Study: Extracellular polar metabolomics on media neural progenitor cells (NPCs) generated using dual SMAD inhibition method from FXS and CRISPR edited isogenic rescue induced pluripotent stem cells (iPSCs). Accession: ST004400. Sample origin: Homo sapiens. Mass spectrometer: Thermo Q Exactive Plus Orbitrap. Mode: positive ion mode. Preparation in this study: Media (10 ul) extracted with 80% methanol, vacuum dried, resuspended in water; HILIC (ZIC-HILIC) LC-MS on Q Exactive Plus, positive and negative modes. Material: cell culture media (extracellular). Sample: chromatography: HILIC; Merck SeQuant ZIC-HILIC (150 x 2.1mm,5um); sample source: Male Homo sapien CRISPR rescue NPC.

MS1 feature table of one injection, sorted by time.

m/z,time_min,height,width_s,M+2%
162.177,7.17,2.0e5,14,-
148.042,7.17,1.7e5,11,-
154.086,7.17,1.6e5,36,-
156.149,7.17,1.2e5,73,-
134.117,7.17,1.1e5,71,-
108.068,7.17,8.9e4,27,-
112.039,7.17,5.9e4,31,-
183.149,7.17,5.9e4,29,-
131.060,7.17,4.5e4,9,-
146.165,7.19,3.6e5,87,-
188.035,7.19,2.3e5,9,-
147.121,7.19,1.7e5,19,-
121.076,7.19,1.6e5,94,-
141.051,7.19,1.1e5,31,-
204.179,7.19,1.0e5,44,-
278.247,7.19,5.9e4,17,-
85.076,7.22,4.0e5,130,-
149.026,7.22,2.2e5,11,-
118.090,7.22,1.5e5,54,-
294.202,7.22,1.5e5,56,-
274.092,7.22,1.4e5,17,-
125.038,7.22,1.3e5,46,-
82.014,7.22,1.0e5,23,-
210.017,7.22,8.5e4,10,-
172.144,7.22,5.8e4,10,-
115.089,7.22,5.5e4,13,-
133.076,7.24,1.4e5,69,-
416.373,7.24,1.4e5,51,-
174.102,7.24,7.6e4,33,-
215.103,7.24,7.1e4,16,-
144.102,7.27,4.0e5,26,-
247.128,7.27,2.1e5,11,-
118.083,7.27,1.2e5,7,-
340.099,7.27,8.9e4,6,-
339.264,7.27,8.5e4,10,-
117.139,7.27,8.5e4,19,-
169.072,7.27,6.8e4,29,-
181.133,7.27,6.4e4,14,-
178.086,7.27,6.2e4,19,-
150.077,7.29,2.9e5,46,-
207.017,7.29,7.0e4,20,-
178.098,7.29,6.7e4,13,-
118.093,7.29,6.2e4,11,-
156.138,7.29,5.7e4,16,-
128.107,7.29,4.9e4,17,-
428.275,7.31,1.7e5,13,-
147.055,7.31,8.0e4,16,-
292.035,7.31,6.5e4,10,-
284.196,7.34,1.9e5,14,-
118.091,7.34,1.7e5,59,-
277.082,7.34,7.4e4,9,-
164.070,7.34,5.8e4,16,-
212.083,7.36,1.4e5,21,-
220.133,7.36,1.1e5,24,-
161.096,7.36,9.0e4,14,-
209.128,7.36,7.2e4,21,-
124.052,7.36,6.4e4,10,-
128.143,7.36,5.5e4,11,-
133.105,7.36,5.3e4,10,-
170.064,7.36,5.3e4,7,-
194.085,7.39,4.1e5,39,-
297.111,7.39,3.1e5,11,-
137.059,7.39,2.1e5,114,-
118.082,7.39,1.7e5,17,-
172.060,7.39,1.5e5,24,-
333.168,7.39,1.3e5,9,-
181.061,7.39,1.1e5,9,-
316.190,7.39,1.0e5,21,-
164.082,7.39,7.8e4,10,-
134.071,7.39,5.0e4,16,-
284.163,7.41,2.7e5,11,-
189.087,7.41,2.4e5,23,-
167.118,7.41,2.1e5,89,-
348.070,7.41,1.3e5,10,-
207.097,7.41,9.8e4,17,-
142.050,7.41,9.4e4,60,-
126.066,7.41,7.8e4,30,-
119.060,7.41,7.7e4,23,-
188.092,7.41,6.4e4,17,-
82.945,7.41,5.7e4,23,-
170.092,7.41,5.2e4,9,-
380.166,7.43,3.0e5,10,-
241.101,7.43,2.7e5,19,-
213.094,7.43,2.2e5,20,-
80.948,7.43,1.5e5,29,-
220.108,7.43,6.8e4,24,-
141.006,7.43,6.2e4,20,-
240.142,7.43,6.1e4,23,-
241.110,7.43,5.5e4,11,-
115.050,7.43,4.9e4,13,-
188.071,7.43,4.6e4,13,-
270.148,7.46,9.0e4,11,-
119.086,7.46,7.9e4,46,-
165.066,7.46,6.1e4,16,-
158.154,7.48,4.0e5,27,-
198.010,7.48,2.7e5,21,-
182.033,7.48,7.9e4,23,-
157.061,7.48,6.4e4,16,-
289.119,7.48,4.9e4,7,-
713.066,7.50,4.2e5,9,-
264.107,7.50,4.2e5,16,-
446.053,7.50,2.9e5,10,-
501.053,7.50,2.6e5,9,-
297.159,7.50,2.5e5,14,-
497.059,7.50,2.5e5,9,-
129.055,7.50,1.2e5,20,-
503.050,7.50,1.2e5,7,-
287.043,7.50,1.1e5,9,-
147.065,7.50,1.0e5,11,-
450.047,7.50,7.3e4,6,-
495.062,7.50,7.2e4,6,-
150.058,7.50,6.7e4,9,-
365.206,7.50,6.5e4,16,-
212.077,7.50,6.0e4,9,-
338.049,7.53,3.6e5,9,-
711.069,7.53,3.1e5,9,-
340.046,7.53,3.0e5,9,-
715.062,7.53,2.9e5,9,-
499.056,7.53,2.5e5,10,-
444.056,7.53,2.4e5,9,-
336.052,7.53,2.0e5,9,-
448.050,7.53,2.0e5,9,-
177.043,7.53,1.9e5,10,-
717.059,7.53,1.9e5,9,-
179.040,7.53,1.9e5,7,-
709.072,7.53,1.6e5,7,-
285.046,7.53,1.5e5,10,-
393.049,7.53,1.4e5,7,-
342.044,7.53,1.2e5,9,-
391.052,7.53,1.1e5,9,-
304.086,7.53,9.8e4,10,-
442.059,7.53,9.3e4,6,-
287.059,7.53,7.9e4,7,-
160.076,7.53,5.5e4,10,-
156.984,7.55,3.7e5,19,-
91.055,7.55,2.7e5,30,-
165.076,7.55,1.4e5,10,-
158.981,7.55,1.3e5,19,-
152.057,7.55,1.3e5,37,-
183.086,7.55,1.3e5,10,-
283.049,7.55,9.0e4,7,-
127.050,7.55,7.5e4,23,-
136.067,7.55,5.9e4,19,-
225.087,7.55,5.3e4,11,-
114.055,7.60,2.4e5,17,-
212.103,7.60,1.7e5,20,-
302.070,7.60,1.1e5,9,-
212.110,7.60,9.7e4,14,-
215.102,7.60,9.6e4,19,-
114.078,7.60,9.5e4,43,-
183.076,7.60,8.1e4,10,-
219.097,7.60,5.6e4,11,-
239.139,7.62,4.5e5,33,-
137.046,7.62,3.3e5,27,-
183.113,7.62,2.8e5,28,-
174.087,7.62,2.1e5,10,-
381.150,7.62,1.5e5,14,-
182.084,7.62,1.2e5,13,-
223.074,7.62,1.1e5,21,-
172.096,7.62,1.1e5,51,-
403.132,7.62,1.1e5,14,-
479.191,7.62,9.9e4,19,-
383.217,7.62,8.5e4,31,-
203.139,7.62,7.3e4,16,-
173.201,7.62,6.8e4,16,-
308.091,7.62,6.5e4,16,-
268.089,7.62,5.4e4,10,-
347.093,7.65,1.6e5,13,-
269.100,7.65,1.5e5,53,-
284.196,7.65,1.5e5,10,-
316.189,7.65,1.3e5,10,-
171.076,7.65,1.1e5,36,-
83.050,7.65,7.5e4,26,-
163.108,7.65,5.6e4,17,-
170.129,7.67,4.0e5,30,-
153.102,7.67,3.5e5,30,-
169.097,7.67,3.1e5,81,-
190.107,7.67,2.9e5,34,-
166.134,7.67,1.6e5,36,-
191.081,7.67,1.5e5,124,-
118.083,7.67,1.4e5,7,-
156.149,7.67,1.0e5,17,-
128.094,7.67,9.4e4,16,-
150.091,7.67,9.1e4,17,-
186.160,7.67,8.8e4,19,-
274.089,7.67,8.7e4,6,-
198.112,7.67,7.8e4,20,-
118.082,7.70,1.5e5,33,-
296.020,7.70,1.4e5,23,-
175.086,7.70,1.4e5,17,-
209.092,7.70,1.2e5,46,-
190.051,7.70,1.2e5,23,-
234.123,7.70,7.7e4,10,-
304.100,7.72,4.3e5,11,-
234.097,7.72,2.2e5,19,-
204.056,7.72,1.6e5,10,-
247.128,7.72,8.9e4,9,-
383.115,7.72,8.4e4,10,-
206.102,7.72,6.4e4,10,-
158.128,7.74,4.3e5,31,-
